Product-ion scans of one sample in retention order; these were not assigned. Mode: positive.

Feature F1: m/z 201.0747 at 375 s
             m/z    abundance [%]
=================================
        145.0646              100
        159.9688               27
        177.0213               23
        177.9818               19
        176.9882               15
        180.1254               14
         84.9608               14
        152.9706               14
        101.9659               13
        164.1536               13

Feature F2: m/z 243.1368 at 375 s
             m/z    abundance [%]
=================================
        185.9877              100
        227.2019               80
        155.0053               65
        209.1984               51
        180.9858               48
        129.0076               44
        233.0756               43
        149.1376               42
        240.1133               42
        132.9708               41

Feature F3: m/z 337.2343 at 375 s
             m/z    abundance [%]
=================================
        337.2346              100
        335.2243               39
        301.0305               21
        319.2182               16
        332.1579               16
        321.0892               16
        334.9345               16
        164.0030               15
        177.0420               15
        137.1360               14

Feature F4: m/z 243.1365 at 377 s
             m/z    abundance [%]
=================================
        243.1356              100
        105.9383               15
        217.8987               11
        185.1193               10
        219.0570               10
        186.9946               10
         97.0996                9
        132.9626                9
        200.9907                9
        117.0405                9

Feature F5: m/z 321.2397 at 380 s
             m/z    abundance [%]
=================================
        321.2390              100
        319.2277               59
        279.0995               18
        261.1271               17
        221.0370               14
        288.0458               13
        173.0048               12
        174.0216               12
        298.0418               11
        189.7780               10

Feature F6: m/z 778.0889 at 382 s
             m/z    abundance [%]
=================================
        693.9933              100
        737.0520               39
        736.0381               32
        400.9826               27
        778.0844               22
        312.8456               19
        695.0066               19
        589.2170               19
        153.9860               17
        534.9288               17

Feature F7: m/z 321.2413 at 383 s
             m/z    abundance [%]
=================================
        321.2401              100
        134.0298               12
        258.1402               12
        237.0853               11
        271.2825               11
        319.1888               11
        140.9248               10
        280.1539               10
        244.9697                9
        251.0670                9

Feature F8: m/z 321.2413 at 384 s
             m/z    abundance [%]
=================================
        321.2369              100
        319.2203               18
        319.2401               15
        193.0125               10
        171.1008                9
        277.9376                8
        305.1419                8
        187.0282                8
        129.0514                7
        149.0051                7

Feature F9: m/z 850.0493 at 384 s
             m/z    abundance [%]
=================================
        808.0002              100
        808.9929               19
        850.0547               16
        675.9706                8
        339.9355                5
        292.9284                5
        451.9567                5
        583.9892                5
        164.9570                4
        294.9091                4

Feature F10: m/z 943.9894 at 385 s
             m/z    abundance [%]
=================================
        943.9930              100
        697.5073               11
        132.9889               10
        414.7552               10
        311.1544               10
        387.0356               10
        254.1186               10
        367.1114               10
        631.8250               10
        916.9595               10

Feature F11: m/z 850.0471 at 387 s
             m/z    abundance [%]
=================================
        808.0019              100
        850.0558               20
        809.0067               16
        216.9501                8
        248.9112                6
        212.9160                5
        675.9707                5
        295.1277                5
        510.0847                4
        327.1813                4

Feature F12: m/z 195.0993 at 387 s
             m/z    abundance [%]
=================================
        135.0448              100
        195.0977               32
        137.0994               27
        179.1319               23
         90.0634               17
        177.0057               17
        167.0313               15
        179.1100               13
         95.0474               12
        181.9722                9

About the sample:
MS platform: maXis 4G
Study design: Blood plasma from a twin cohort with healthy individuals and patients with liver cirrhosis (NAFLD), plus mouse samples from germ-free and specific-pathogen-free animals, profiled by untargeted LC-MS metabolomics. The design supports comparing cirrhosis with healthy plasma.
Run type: blank
Title: Nobel twin study blood plasma
Tags: blood, serum, twins, NAFLD, Cirrhosis
Repository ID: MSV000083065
